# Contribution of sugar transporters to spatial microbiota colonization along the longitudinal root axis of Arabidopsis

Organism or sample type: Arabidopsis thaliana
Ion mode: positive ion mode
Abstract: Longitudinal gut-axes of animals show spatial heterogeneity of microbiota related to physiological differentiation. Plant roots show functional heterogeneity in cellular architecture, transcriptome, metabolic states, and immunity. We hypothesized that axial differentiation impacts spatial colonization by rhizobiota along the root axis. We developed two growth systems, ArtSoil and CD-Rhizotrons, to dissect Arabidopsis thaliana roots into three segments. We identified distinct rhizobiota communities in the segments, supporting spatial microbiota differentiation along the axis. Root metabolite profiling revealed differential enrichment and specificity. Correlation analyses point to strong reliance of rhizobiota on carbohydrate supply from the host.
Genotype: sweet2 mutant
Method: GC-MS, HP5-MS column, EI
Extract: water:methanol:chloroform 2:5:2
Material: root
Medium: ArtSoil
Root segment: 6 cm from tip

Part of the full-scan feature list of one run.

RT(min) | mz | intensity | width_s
23.67 | 393.2 | 1.0e4 | 2
23.67 | 361.1 | 6.1e3 | 2
23.67 | 321.1 | 5.6e3 | 2
23.67 | 129.0 | 4.5e3 | 3
23.67 | 169.0 | 3.1e3 | 2
23.67 | 219.0 | 2.1e3 | 5
23.67 | 245.0 | 1.3e3 | 2
23.67 | 231.0 | 1.3e3 | 2
23.67 | 232.0 | 3.8e3 | 3
23.67 | 243.1 | 2.6e3 | 2
23.67 | 305.1 | 1.6e3 | 2
23.67 | 306.0 | 1.1e3 | 2
23.67 | 450.2 | 5.5e3 | 2
23.69 | 280.0 | 1.5e3 | 2
23.69 | 325.0 | 3.8e3 | 3
23.69 | 284.0 | 2.4e3 | 4
23.69 | 206.1 | 2.3e3 | 1
23.69 | 401.0 | 4.5e3 | 3
23.69 | 268.0 | 3.4e3 | 4
23.69 | 279.0 | 2.9e3 | 3
23.69 | 417.0 | 1.8e3 | 3
23.69 | 344.0 | 1.6e3 | 3
23.69 | 475.0 | 1.6e3 | 3
23.69 | 353.0 | 1.4e3 | 2
23.69 | 413.0 | 1.3e3 | 2
23.69 | 577.1 | 1.3e3 | 2
23.70 | 505.1 | 3.7e3 | 3
23.70 | 339.0 | 2.6e3 | 2
23.70 | 489.1 | 1.3e3 | 2
23.70 | 369.1 | 8.9e3 | 2
23.70 | 415.0 | 5.1e3 | 3
23.70 | 205.0 | 3.4e3 | 5
23.70 | 145.0 | 2.4e3 | 3
23.70 | 403.0 | 2.3e3 | 4
23.70 | 399.0 | 2.2e3 | 3
23.70 | 460.9 | 1.4e3 | 2
23.70 | 504.2 | 5.6e3 | 3
23.71 | 285.0 | 1.3e3 | 3
23.71 | 180.9 | 1.2e3 | 11
23.72 | 158.2 | 1.5e3 | 2
23.85 | 194.0 | 1.4e3 | 2
23.91 | 136.1 | 4.1e3 | 3
23.91 | 92.1 | 3.1e3 | 3
23.91 | 116.0 | 2.6e3 | 2
23.91 | 146.1 | 8.5e3 | 3
23.91 | 157.1 | 7.1e3 | 2
23.91 | 189.1 | 6.0e3 | 3
23.91 | 137.1 | 5.6e3 | 2
23.91 | 158.1 | 5.5e3 | 2
23.91 | 106.0 | 5.3e3 | 2
23.91 | 303.3 | 5.1e3 | 2
23.91 | 199.1 | 4.4e3 | 2
23.91 | 118.1 | 3.6e3 | 2
23.91 | 227.1 | 3.5e3 | 2
23.91 | 287.3 | 3.0e3 | 2
23.91 | 141.0 | 2.9e3 | 2
23.91 | 234.2 | 2.6e3 | 2
23.91 | 80.0 | 2.5e3 | 4
23.91 | 72.1 | 2.3e3 | 3
23.91 | 104.0 | 2.0e3 | 3
23.91 | 68.1 | 1.7e3 | 3
23.91 | 250.0 | 1.5e3 | 3
23.91 | 153.1 | 1.5e3 | 3
23.91 | 165.9 | 1.4e3 | 8
23.91 | 225.0 | 1.2e3 | 3
23.91 | 297.1 | 1.1e3 | 3
23.92 | 111.1 | 9.7e3 | 2
23.92 | 173.1 | 9.4e3 | 2
23.92 | 83.1 | 8.6e3 | 3
23.92 | 117.0 | 8.6e3 | 3
23.92 | 155.1 | 7.4e3 | 2
23.92 | 175.1 | 7.2e3 | 2
23.92 | 215.1 | 7.0e3 | 2
23.92 | 329.2 | 6.7e3 | 3
23.92 | 134.1 | 6.7e3 | 3
23.92 | 132.0 | 6.0e3 | 2
23.92 | 165.1 | 5.3e3 | 4
23.92 | 201.1 | 4.8e3 | 2
23.92 | 115.0 | 4.8e3 | 3
23.92 | 259.2 | 4.7e3 | 2
23.92 | 144.0 | 4.6e3 | 2
23.92 | 185.1 | 4.5e3 | 2
23.92 | 151.1 | 4.5e3 | 2
23.92 | 171.1 | 4.4e3 | 2
23.92 | 247.2 | 4.3e3 | 2
23.92 | 197.1 | 4.0e3 | 3
23.92 | 94.1 | 3.9e3 | 2
23.92 | 156.0 | 3.8e3 | 3
23.92 | 214.1 | 3.8e3 | 2
23.92 | 179.0 | 3.7e3 | 4
23.92 | 205.1 | 3.4e3 | 3
23.92 | 169.0 | 3.3e3 | 2
23.92 | 274.2 | 3.2e3 | 2
23.92 | 273.2 | 3.0e3 | 2
23.92 | 231.2 | 2.8e3 | 2
23.92 | 101.0 | 2.8e3 | 3
23.92 | 172.1 | 2.8e3 | 2
23.92 | 139.1 | 2.8e3 | 2
23.92 | 228.1 | 2.8e3 | 2
23.92 | 302.2 | 2.7e3 | 2
23.92 | 216.1 | 2.5e3 | 2
23.92 | 186.1 | 2.1e3 | 2
23.92 | 183.1 | 2.0e3 | 2
23.92 | 367.3 | 2.0e3 | 2
23.92 | 61.0 | 1.9e3 | 5
23.92 | 202.1 | 1.7e3 | 2
23.92 | 484.4 | 1.6e3 | 2
23.92 | 167.0 | 1.6e3 | 3
23.92 | 339.2 | 1.5e3 | 2
23.92 | 138.1 | 1.3e3 | 3
23.92 | 152.0 | 1.2e3 | 2
23.92 | 123.1 | 9.8e3 | 2
23.92 | 471.4 | 8.7e3 | 2
23.92 | 67.0 | 7.9e3 | 3
23.92 | 108.0 | 5.0e3 | 2
23.92 | 122.1 | 5.0e3 | 2
23.92 | 125.1 | 5.0e3 | 3
23.92 | 162.1 | 4.8e3 | 2
23.92 | 99.1 | 4.7e3 | 2
23.92 | 174.1 | 4.5e3 | 2
23.92 | 187.1 | 4.5e3 | 2
23.92 | 261.2 | 4.2e3 | 2
23.92 | 354.3 | 4.1e3 | 2
23.92 | 195.0 | 4.0e3 | 7
23.92 | 229.1 | 4.0e3 | 2
23.92 | 245.2 | 3.7e3 | 2
23.92 | 241.1 | 3.2e3 | 2
23.92 | 235.2 | 2.9e3 | 2
23.92 | 196.1 | 2.7e3 | 2
23.92 | 181.0 | 2.7e3 | 3
23.92 | 288.2 | 2.7e3 | 2
23.92 | 368.3 | 2.7e3 | 2
23.92 | 150.0 | 2.6e3 | 7
23.92 | 176.0 | 2.2e3 | 4
23.92 | 182.1 | 2.0e3 | 2
23.92 | 84.1 | 2.0e3 | 3
23.92 | 142.0 | 1.9e3 | 3
23.92 | 301.2 | 1.9e3 | 2
23.92 | 345.2 | 1.7e3 | 2
23.92 | 353.2 | 1.6e3 | 2
23.92 | 188.1 | 1.6e3 | 2
23.92 | 289.2 | 1.4e3 | 2
23.92 | 198.1 | 1.4e3 | 2
23.92 | 230.1 | 1.3e3 | 2
23.92 | 485.4 | 1.2e3 | 3
23.92 | 285.1 | 1.1e3 | 4
23.92 | 316.0 | 1.1e3 | 3
23.92 | 170.0 | 1.1e3 | 2
23.92 | 203.1 | 7.7e3 | 2
23.92 | 110.0 | 3.2e3 | 3
23.92 | 200.1 | 2.5e3 | 2
23.92 | 128.1 | 2.4e3 | 3
23.92 | 233.2 | 2.3e3 | 2
23.92 | 168.0 | 1.7e3 | 2
23.92 | 190.1 | 1.6e3 | 3
23.92 | 243.1 | 1.5e3 | 3
23.92 | 180.0 | 1.4e3 | 4
23.92 | 242.1 | 1.4e3 | 2
23.92 | 313.0 | 1.3e3 | 7
23.93 | 395.4 | 2.1e3 | 2
23.93 | 65.0 | 1.1e3 | 4
24.18 | 125.1 | 1.3e3 | 3
24.20 | 119.9 | 1.1e3 | 4
24.29 | 165.9 | 1.2e3 | 19
24.35 | 503.1 | 1.4e3 | 8
24.35 | 221.1 | 8.8e3 | 8
24.35 | 296.0 | 1.1e3 | 4
24.36 | 369.1 | 1.6e3 | 5
24.36 | 295.1 | 3.1e3 | 6
24.36 | 222.0 | 2.3e3 | 7
24.36 | 357.0 | 1.9e3 | 8
24.36 | 223.0 | 1.8e3 | 10
24.36 | 400.9 | 1.2e3 | 7
24.37 | 66.9 | 2.0e3 | 138
24.38 | 356.0 | 2.6e3 | 8
24.38 | 430.1 | 1.7e3 | 9
24.38 | 431.1 | 1.4e3 | 11
24.51 | 156.2 | 1.5e3 | 2
24.53 | 87.9 | 1.1e3 | 19
24.60 | 158.2 | 1.3e3 | 3
24.60 | 101.0 | 1.3e3 | 2
24.65 | 403.0 | 2.0e3 | 5
24.65 | 280.0 | 1.4e3 | 3
24.66 | 129.0 | 3.5e3 | 4
24.66 | 145.0 | 1.9e3 | 4
24.66 | 156.9 | 1.5e3 | 8
24.66 | 154.0 | 1.5e3 | 56
24.66 | 224.0 | 1.2e3 | 3
24.66 | 415.0 | 3.6e3 | 4
24.66 | 503.2 | 6.7e3 | 3
24.66 | 401.0 | 3.1e3 | 3
24.66 | 279.1 | 2.6e3 | 3
24.66 | 358.0 | 2.0e3 | 3
24.66 | 339.0 | 1.9e3 | 3
24.66 | 371.1 | 1.9e3 | 3
24.66 | 219.0 | 1.8e3 | 3
24.66 | 399.0 | 1.5e3 | 3
24.66 | 143.0 | 1.2e3 | 5
24.67 | 204.1 | 7.1e3 | 3
24.67 | 155.0 | 1.5e3 | 4
24.67 | 437.2 | 3.3e3 | 3
24.67 | 218.1 | 3.1e3 | 4
24.67 | 451.2 | 2.1e3 | 3
24.67 | 243.0 | 1.8e3 | 3
24.67 | 417.0 | 1.5e3 | 3
24.67 | 257.0 | 1.2e3 | 7
24.67 | 230.0 | 1.1e3 | 3
24.67 | 369.1 | 5.4e3 | 3
24.67 | 205.0 | 4.2e3 | 3
24.67 | 169.0 | 3.0e3 | 3
24.67 | 505.1 | 2.5e3 | 3
24.67 | 266.0 | 2.0e3 | 6
24.67 | 284.0 | 1.9e3 | 4
24.67 | 402.0 | 1.4e3 | 3
24.67 | 416.0 | 1.4e3 | 3
24.68 | 325.0 | 2.4e3 | 4
24.68 | 319.0 | 1.3e3 | 3
24.68 | 271.1 | 2.6e3 | 3
24.68 | 96.9 | 3.4e3 | 45
24.69 | 333.0 | 1.1e3 | 7
24.69 | 165.9 | 1.2e3 | 16
24.70 | 125.0 | 1.6e3 | 58
24.71 | 127.9 | 1.2e3 | 8
24.72 | 158.2 | 1.2e3 | 1
24.77 | 156.9 | 1.1e3 | 8
24.78 | 157.9 | 1.4e3 | 15
24.87 | 139.0 | 1.2e3 | 7
24.87 | 156.9 | 1.1e3 | 4
24.87 | 159.0 | 1.1e3 | 7
24.94 | 203.0 | 1.1e3 | 3
24.94 | 219.0 | 3.2e3 | 3
24.94 | 85.1 | 3.0e3 | 2
24.94 | 237.0 | 1.7e3 | 2
24.94 | 179.0 | 4.4e3 | 3
24.94 | 236.0 | 3.2e3 | 2
24.95 | 238.0 | 1.9e3 | 2
24.95 | 180.0 | 1.4e3 | 3
24.95 | 488.3 | 1.5e3 | 3
24.95 | 156.1 | 1.6e3 | 3
24.96 | 158.0 | 1.2e3 | 17
25.14 | 67.1 | 1.2e3 | 3
25.15 | 96.9 | 3.4e3 | 42
25.25 | 315.0 | 1.4e3 | 33
25.25 | 111.0 | 1.2e3 | 15
25.28 | 136.0 | 1.1e3 | 3
25.40 | 82.0 | 1.2e3 | 2
25.49 | 156.8 | 1.1e3 | 7
25.51 | 158.0 | 1.4e3 | 32
25.56 | 95.0 | 1.3e3 | 10
25.57 | 295.0 | 1.3e3 | 5
25.57 | 295.1 | 1.4e3 | 3
25.64 | 206.0 | 1.2e3 | 2
25.69 | 183.1 | 1.4e3 | 7
25.69 | 188.9 | 1.2e3 | 37
25.74 | 95.0 | 1.4e3 | 6
25.82 | 188.9 | 1.2e3 | 18
25.82 | 342.0 | 2.8e3 | 6
25.82 | 156.0 | 2.1e3 | 5
25.82 | 415.0 | 2.7e3 | 4
25.82 | 279.0 | 1.6e3 | 4
25.82 | 432.1 | 1.3e3 | 4
25.83 | 324.9 | 2.1e3 | 6
25.83 | 505.1 | 1.9e3 | 3
25.83 | 297.0 | 1.7e3 | 4
25.83 | 338.9 | 1.3e3 | 3
25.83 | 504.1 | 2.7e3 | 3
25.83 | 87.0 | 2.1e3 | 30
25.83 | 403.0 | 1.7e3 | 4
25.83 | 416.0 | 1.3e3 | 3
25.83 | 369.1 | 4.2e3 | 4
25.83 | 400.9 | 2.2e3 | 4
25.84 | 431.1 | 4.0e3 | 4
25.84 | 295.1 | 8.3e3 | 4
25.84 | 145.0 | 1.5e3 | 5
25.84 | 357.0 | 4.9e3 | 4
25.84 | 503.1 | 4.1e3 | 4
25.88 | 316.0 | 1.4e3 | 1
25.92 | 96.9 | 3.0e3 | 6
25.92 | 316.2 | 5.2e3 | 3
25.92 | 205.9 | 1.2e3 | 3
25.93 | 100.9 | 1.2e3 | 2
25.94 | 165.9 | 1.1e3 | 11
25.95 | 175.1 | 2.6e3 | 5
25.95 | 156.0 | 2.2e3 | 22
26.00 | 150.9 | 1.1e3 | 4
26.03 | 156.9 | 1.1e3 | 22
26.12 | 158.0 | 1.3e3 | 17
26.31 | 95.0 | 1.8e3 | 67
26.34 | 82.0 | 1.4e3 | 35
26.40 | 157.9 | 1.1e3 | 12
26.47 | 179.0 | 1.6e3 | 2
26.53 | 165.8 | 1.2e3 | 17
26.54 | 219.0 | 1.8e3 | 4
26.55 | 576.4 | 1.2e3 | 4
26.66 | 158.0 | 1.2e3 | 9
26.67 | 183.1 | 1.8e3 | 3
26.68 | 257.0 | 1.1e3 | 6
26.76 | 157.1 | 1.1e3 | 4
26.77 | 125.0 | 1.2e3 | 4
26.92 | 95.1 | 1.1e3 | 2
